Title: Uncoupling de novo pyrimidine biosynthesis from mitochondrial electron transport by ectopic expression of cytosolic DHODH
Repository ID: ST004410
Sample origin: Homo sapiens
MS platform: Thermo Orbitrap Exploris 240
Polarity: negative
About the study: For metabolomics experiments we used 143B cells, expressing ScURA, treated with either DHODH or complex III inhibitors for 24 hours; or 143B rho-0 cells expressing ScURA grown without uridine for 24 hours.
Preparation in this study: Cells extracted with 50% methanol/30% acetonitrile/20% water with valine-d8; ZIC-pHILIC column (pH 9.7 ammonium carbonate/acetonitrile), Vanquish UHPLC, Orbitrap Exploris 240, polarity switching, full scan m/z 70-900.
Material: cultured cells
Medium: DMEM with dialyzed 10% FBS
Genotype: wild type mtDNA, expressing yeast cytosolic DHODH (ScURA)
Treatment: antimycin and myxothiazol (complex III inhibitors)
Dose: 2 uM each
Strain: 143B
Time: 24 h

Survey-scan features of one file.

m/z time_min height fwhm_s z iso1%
60.999 0.38 4.7e5 5 - -
61.000 0.40 6.9e5 7 - -
84.009 0.45 1.9e5 5 - -
60.999 0.46 4.5e5 13 - -
417.975 0.51 2.8e5 14 - -
325.184 0.52 2.7e5 14 - -
299.027 0.52 1.6e5 6 - -
268.924 0.52 1.6e5 9 - -
290.029 0.56 2.5e5 13 - -
281.161 0.62 2.0e5 10 - -
143.108 0.62 1.6e5 21 - -
60.999 0.65 5.7e5 9 - -
80.012 0.67 2.2e5 7 - -
143.071 0.68 2.7e5 20 - -
311.169 0.68 2.0e5 9 - -
271.228 0.70 2.4e5 19 - -
60.986 0.73 6.3e5 6 - -
61.000 0.73 6.2e5 11 - -
60.990 0.75 7.6e5 8 - -
115.076 0.78 2.2e5 35 - -
244.906 0.78 1.9e5 15 - -
61.005 0.84 2.2e5 29 - -
60.968 0.84 1.9e5 13 - -
206.047 0.86 4.5e5 35 - -
98.967 0.87 2.0e5 17 - -
199.134 0.93 1.5e5 16 - -
154.087 0.93 1.4e5 9 - -
166.994 0.95 1.8e5 18 - -
377.982 0.98 2.3e5 5 - -
60.999 1.00 7.1e5 8 - -
143.108 1.03 1.8e5 20 - -
115.004 1.04 2.5e5 15 - -
60.996 1.08 8.4e5 4 - -
535.283 1.08 2.5e5 6 - -
299.027 1.08 1.6e5 12 - -
655.421 1.09 7.7e5 6 1 47
561.281 1.09 5.5e5 6 1 33
441.203 1.09 5.1e5 6 - -
599.359 1.09 5.0e5 7 - -
387.155 1.09 4.0e5 9 - -
819.518 1.09 3.0e5 7 - -
868.571 1.11 6.3e5 10 1 59
485.068 1.11 4.5e5 8 - -
766.523 1.11 4.0e5 11 1 48
866.555 1.11 3.9e5 12 1 59
738.493 1.11 2.4e5 6 - -
505.219 1.12 1.2e6 17 - -
790.524 1.12 1.1e6 7 1 51
842.555 1.12 7.7e5 11 1 40
60.986 1.12 7.1e5 7 - -
454.162 1.12 6.4e5 8 - -
764.508 1.12 6.2e5 12 1 40
671.416 1.12 3.3e5 4 - -
600.362 1.12 3.3e5 6 - -
883.534 1.12 2.5e5 9 - -
845.574 1.12 2.3e5 12 - -
865.502 1.12 2.3e5 9 - -
820.571 1.14 8.4e5 12 - -
846.586 1.14 5.7e5 11 - -
816.539 1.14 3.6e5 11 - -
764.564 1.14 1.2e5 11 - -
285.271 1.15 3.5e5 17 - -
326.188 1.15 2.6e5 19 - -
63.808 1.15 1.3e5 6 - -
282.252 1.17 3.9e5 16 - -
548.189 1.17 2.9e5 7 - -
388.252 1.17 2.2e5 9 - -
806.554 1.17 1.7e5 10 - -
226.863 1.18 5.0e5 26 - -
847.590 1.18 5.0e5 6 - -
339.199 1.18 5.0e5 17 - -
844.570 1.18 4.3e5 18 - -
325.184 1.20 1.0e6 19 - -
253.217 1.20 6.9e5 23 1 20
297.153 1.20 6.6e5 15 - -
821.574 1.20 4.9e5 10 - -
266.151 1.20 1.7e5 12 - -
313.078 1.20 1.6e5 9 - -
269.249 1.21 6.1e5 19 - -
506.222 1.21 3.0e5 17 - -
451.306 1.21 2.9e5 19 - -
277.144 1.21 2.3e5 11 - -
763.561 1.21 1.9e5 7 - -
297.243 1.23 5.4e5 20 - -
565.276 1.23 4.1e5 7 - -
255.224 1.23 2.9e5 16 - -
840.539 1.23 2.8e5 12 - -
761.544 1.23 2.6e5 16 - -
554.288 1.23 2.4e5 21 - -
299.259 1.23 2.3e5 19 - -
262.976 1.23 2.1e5 8 - -
311.169 1.25 1.4e6 16 1 23
265.148 1.25 1.1e6 12 - -
241.217 1.25 9.7e5 15 - -
303.233 1.25 2.8e5 17 - -
294.982 1.25 2.4e5 10 - -
310.174 1.25 2.0e5 7 - -
199.000 1.25 2.0e5 39 - -
556.304 1.25 1.9e5 9 - -
230.986 1.25 1.8e5 8 - -
374.244 1.25 1.7e5 7 - -
209.085 1.26 5.2e5 8 - -
528.273 1.26 5.0e5 23 - -
251.096 1.26 4.9e5 10 - -
218.986 1.26 3.5e5 8 - -
411.238 1.26 3.3e5 12 - -
89.043 1.26 2.2e5 14 - -
231.175 1.26 2.0e5 18 - -
279.233 1.26 1.8e5 7 - -
171.066 1.26 1.8e5 6 - -
373.044 1.26 1.5e5 10 - -
257.240 1.28 6.8e5 26 - -
239.129 1.28 6.8e5 12 - -
271.228 1.28 3.4e5 25 - -
315.290 1.28 1.8e5 11 - -
311.150 1.28 1.8e5 6 - -
131.071 1.28 1.7e5 14 - -
353.199 1.28 1.3e5 7 - -
178.903 1.28 1.3e5 8 - -
291.160 1.29 5.3e5 9 - -
388.155 1.29 5.2e5 13 1 29
279.160 1.29 4.3e5 11 - -
275.165 1.29 3.2e5 9 - -
307.155 1.29 2.9e5 15 - -
552.273 1.29 2.2e5 11 - -
236.105 1.29 2.1e5 14 - -
294.244 1.29 2.0e5 13 - -
315.254 1.29 1.9e5 12 - -
267.233 1.29 1.6e5 12 - -
157.123 1.31 1.4e6 4 - -
309.170 1.31 1.1e6 11 - -
269.139 1.31 7.7e5 7 - -
362.171 1.31 4.8e5 10 - -
168.989 1.31 3.4e5 11 - -
213.186 1.31 3.1e5 14 - -
185.155 1.31 2.8e5 12 - -
221.155 1.31 2.8e5 19 - -
327.181 1.31 2.2e5 13 - -
479.297 1.31 1.7e5 12 - -
249.150 1.31 1.6e5 10 - -
171.139 1.32 1.2e6 10 1 13
393.228 1.32 9.7e5 18 1 29
239.060 1.32 7.5e5 13 - -
248.080 1.32 7.2e5 7 - -
311.186 1.32 6.1e5 8 - -
480.309 1.32 3.2e5 8 - -
195.139 1.32 2.8e5 16 - -
251.129 1.32 2.6e5 8 - -
235.170 1.32 2.3e5 13 - -
452.278 1.32 2.1e5 12 - -
585.360 1.32 1.3e5 6 - -
522.283 1.34 5.0e5 14 1 34
253.123 1.34 4.6e5 11 - -
500.278 1.34 3.9e5 17 - -
253.145 1.34 3.7e5 11 - -
436.283 1.34 3.0e5 13 - -
597.304 1.34 2.4e5 20 - -
270.216 1.34 1.9e5 26 - -
273.134 1.34 1.6e5 7 - -
524.299 1.34 1.5e5 11 - -
163.062 1.35 7.9e5 16 - -
265.108 1.35 6.0e5 18 - -
478.293 1.35 5.0e5 19 - -
506.288 1.35 3.0e5 21 - -
220.147 1.35 2.1e5 15 - -
145.051 1.35 2.1e5 11 - -
529.276 1.35 1.8e5 12 - -
494.252 1.35 1.3e5 6 - -
224.056 1.35 1.2e5 12 - -
205.160 1.37 1.0e6 18 1 19
158.127 1.37 4.7e5 7 - -
385.165 1.37 4.5e5 15 - -
265.181 1.37 3.6e5 17 - -
223.134 1.37 3.5e5 11 - -
213.150 1.37 2.4e5 21 - -
169.123 1.37 1.7e5 15 - -
121.030 1.37 1.6e5 23 - -
282.098 1.38 1.3e6 10 1 26
582.341 1.38 9.1e5 18 - -
162.982 1.38 4.4e5 16 - -
296.260 1.38 3.6e5 16 - -
619.289 1.38 3.2e5 5 - -
255.224 1.38 2.4e5 12 - -
98.967 1.38 1.9e5 22 - -
237.150 1.38 1.3e5 5 - -
60.986 1.40 6.5e5 6 - -
584.357 1.40 4.5e5 12 - -
599.320 1.40 2.9e5 13 - -
60.999 1.40 2.8e5 6 - -
430.993 1.40 2.3e5 38 - -
118.993 1.40 1.7e5 11 - -
233.155 1.42 1.1e6 16 1 24
60.990 1.42 5.9e5 7 - -
417.073 1.42 3.8e5 7 - -
329.155 1.42 2.5e5 22 - -
99.009 1.42 1.1e5 12 - -
339.181 1.43 1.5e6 10 1 20
167.038 1.43 1.5e5 10 - -
431.219 1.43 1.5e5 12 - -
74.007 1.43 1.3e5 7 - -
542.346 1.43 1.3e5 6 - -
143.108 1.45 6.3e5 8 - -
211.134 1.45 5.1e5 12 - -
185.118 1.45 3.9e5 27 - -
243.171 1.45 3.4e5 5 - -
223.028 1.45 3.3e5 17 - -
247.170 1.45 2.4e5 19 - -
282.021 1.45 1.9e5 6 - -
257.139 1.45 1.3e5 14 - -
556.325 1.46 1.0e6 18 1 38
583.344 1.46 3.5e5 20 - -
219.103 1.46 3.3e5 7 - -
221.118 1.46 2.3e5 9 - -
211.098 1.46 2.1e5 12 - -
554.310 1.46 2.0e5 10 - -
212.075 1.48 3.6e5 13 - -
237.113 1.48 2.2e5 9 - -
194.082 1.48 2.0e5 6 - -
149.010 1.48 1.9e5 5 - -
213.077 1.48 1.7e5 7 - -
171.103 1.49 1.4e6 6 1 14
153.092 1.49 3.0e5 6 - -
209.013 1.49 2.7e5 6 - -
166.040 1.49 1.9e5 8 - -
239.092 1.49 1.9e5 7 - -
129.092 1.49 1.9e5 9 - -
235.121 1.49 1.8e5 5 - -
213.113 1.49 1.6e5 7 - -
195.103 1.49 1.6e5 6 - -
155.071 1.51 1.8e5 7 - -
409.235 1.51 1.6e5 6 - -
199.134 1.52 3.3e5 9 - -
229.156 1.52 3.0e5 4 - -
105.038 1.52 2.5e5 4 - -
226.145 1.52 1.5e5 7 - -
309.171 1.54 9.1e5 4 - -
130.059 1.54 5.7e5 3 - -
183.103 1.54 5.2e5 7 - -
325.166 1.54 5.2e5 4 - -
115.076 1.54 4.1e5 7 - -
157.087 1.54 4.0e5 11 - -
173.118 1.54 3.7e5 4 - -
89.043 1.54 3.4e5 19 - -
199.098 1.54 2.8e5 6 - -
238.128 1.54 2.7e5 29 - -
258.171 1.54 2.5e5 8 - -
60.995 1.56 1.4e6 4 - -
61.000 1.56 8.0e5 9 - -
283.119 1.56 6.4e5 7 - -
188.093 1.56 4.1e5 7 - -
187.098 1.56 3.9e5 5 - -
171.066 1.56 3.1e5 12 - -
131.071 1.56 2.9e5 12 - -
185.082 1.56 2.5e5 16 - -
281.161 1.56 1.5e5 7 - -
173.082 1.56 1.4e5 7 - -
96.970 1.59 7.6e5 21 - -
87.045 1.59 3.7e5 10 - -
307.112 1.59 3.0e5 4 - -
143.071 1.60 2.9e5 16 - -
170.997 1.60 1.7e5 12 - -
174.957 1.62 4.9e5 14 - -
169.098 1.62 3.3e5 19 - -
60.009 1.62 3.1e5 9 - -
178.903 1.62 2.5e5 20 - -
240.085 1.65 5.6e5 9 - -
80.965 1.65 5.5e5 36 - -
226.863 1.65 5.1e5 21 - -
281.099 1.65 3.1e5 8 - -
114.020 1.65 1.3e5 5 - -
167.058 1.66 2.0e5 30 - -
437.214 1.68 9.4e5 7 - -
183.066 1.68 3.0e5 8 - -
98.967 1.70 1.5e5 13 - -
199.098 1.71 1.4e5 7 - -
353.048 1.73 7.4e5 12 1 26
122.968 1.73 3.4e5 17 - -
60.982 1.73 2.7e5 16 - -
213.186 1.73 1.6e5 9 - -
91.022 1.74 1.1e6 46 - -
213.150 1.76 2.2e5 18 - -
61.001 1.76 1.8e5 8 - -
60.980 1.76 1.6e5 17 - -
166.994 1.77 1.4e5 4 - -
226.864 1.79 3.5e5 8 - -
235.170 1.79 1.5e5 4 - -
185.082 1.79 1.4e5 5 - -
286.013 1.79 1.4e5 5 - -
102.064 1.79 9.7e4 4 - -
87.009 1.80 2.3e5 32 - -
80.012 1.80 1.5e5 8 - -
168.050 1.82 1.6e5 18 - -
61.005 1.84 1.8e5 24 - -
114.020 1.84 1.5e5 7 - -
312.011 1.85 3.0e5 24 - -
60.995 1.87 1.5e6 12 - -
102.056 1.87 1.8e5 25 - -
60.987 1.88 5.2e5 21 - -
430.993 1.90 2.0e5 25 - -
105.056 1.90 1.6e5 7 - -
285.271 1.90 1.3e5 11 - -
206.047 1.91 3.8e5 35 - -
290.029 1.91 1.9e5 35 - -
188.939 1.93 2.1e5 27 - -
61.000 1.95 5.2e5 12 - -
162.960 1.95 3.4e5 12 - -
129.092 1.95 1.2e5 7 - -
228.932 1.99 4.3e5 27 - -
240.085 1.99 1.7e5 16 - -
75.011 2.01 1.5e5 4 - -
221.155 2.01 1.4e5 13 - -
75.004 2.01 1.1e5 9 - -
61.000 2.02 5.9e5 5 - -
219.107 2.02 2.2e5 7 - -
294.904 2.02 1.5e5 8 - -
377.982 2.05 1.9e5 12 - -
140.978 2.05 1.7e5 11 - -
101.024 2.07 3.4e5 53 - -
334.896 2.07 1.2e5 14 - -
281.161 2.09 2.0e5 18 - -
84.009 2.10 2.8e5 20 - -
168.050 2.10 1.4e5 9 - -
60.981 2.12 2.3e5 11 - -
118.993 2.13 1.1e5 6 - -
60.987 2.15 4.8e5 20 - -
185.082 2.16 1.6e5 9 - -
131.071 2.16 1.4e5 18 - -
108.996 2.18 1.9e5 18 - -
60.987 2.19 5.1e5 10 - -
98.949 2.19 3.8e5 6 - -
77.013 2.23 9.3e5 25 - -
257.240 2.23 4.1e5 6 - -
128.997 2.23 3.6e5 37 - -
199.000 2.23 2.6e5 20 - -
75.011 2.24 3.0e5 15 - -
143.108 2.26 2.3e5 31 - -
87.045 2.27 1.8e5 7 - -
226.864 2.29 3.9e5 14 - -
293.176 2.30 4.3e5 20 - -
271.228 2.30 2.0e5 18 - -
281.161 2.30 1.8e5 16 - -
205.160 2.32 3.6e5 25 - -
183.103 2.32 1.3e5 15 - -
118.993 2.35 2.0e5 8 - -
98.967 2.35 1.9e5 8 - -
129.092 2.35 1.7e5 31 - -
61.000 2.37 5.7e5 7 - -
115.004 2.37 2.6e5 22 - -
285.271 2.37 2.1e5 21 - -
61.002 2.37 1.9e5 12 - -
93.035 2.38 1.3e5 13 - -
94.981 2.40 7.0e5 43 - -
154.087 2.40 2.2e5 13 - -
199.134 2.40 2.1e5 14 - -
60.968 2.40 1.0e5 7 - -
311.169 2.42 3.1e5 21 - -
297.153 2.42 1.7e5 8 - -
213.150 2.42 1.5e5 12 - -
339.199 2.43 3.0e5 8 - -
138.020 2.43 2.2e5 23 - -
430.993 2.43 1.7e5 7 - -
235.121 2.45 3.9e5 18 - -
325.184 2.46 4.5e5 9 - -
248.080 2.46 2.2e5 8 - -
115.040 2.48 1.1e6 6 - -
283.119 2.48 8.8e5 4 - -
239.140 2.48 5.0e5 18 - -
115.076 2.48 3.4e5 12 - -
426.285 2.49 1.5e6 29 - -
129.056 2.49 1.4e6 3 - -
87.045 2.49 1.2e6 4 - -
454.317 2.49 8.8e5 6 1 38
224.166 2.49 7.0e5 5 - -
143.071 2.49 5.3e5 4 - -
171.066 2.49 4.2e5 4 - -
74.025 2.49 2.0e5 4 - -
170.082 2.49 1.8e5 5 - -
252.088 2.51 1.2e6 4 - -
85.030 2.51 1.2e6 4 - -
60.980 2.51 1.8e5 35 - -
159.067 2.51 1.8e5 5 - -
61.012 2.51 1.3e5 14 - -
269.249 2.52 2.2e5 47 - -
197.097 2.52 1.3e5 9 - -
166.051 2.54 2.0e5 5 - -
131.071 2.54 1.6e5 13 - -
185.155 2.55 2.4e5 36 - -
94.981 2.59 7.2e5 16 - -
427.289 2.59 4.3e5 12 - -
192.034 2.60 6.5e5 8 - -
98.967 2.60 1.6e5 10 - -
102.056 2.60 1.6e5 6 - -
213.150 2.62 2.3e5 20 - -
122.968 2.62 1.9e5 7 - -
178.903 2.63 1.9e5 7 - -
162.960 2.63 1.4e5 8 - -
60.009 2.66 2.7e5 34 - -
116.929 2.68 6.3e5 5 - -
213.186 2.68 1.7e5 12 - -
271.228 2.68 1.5e5 6 - -
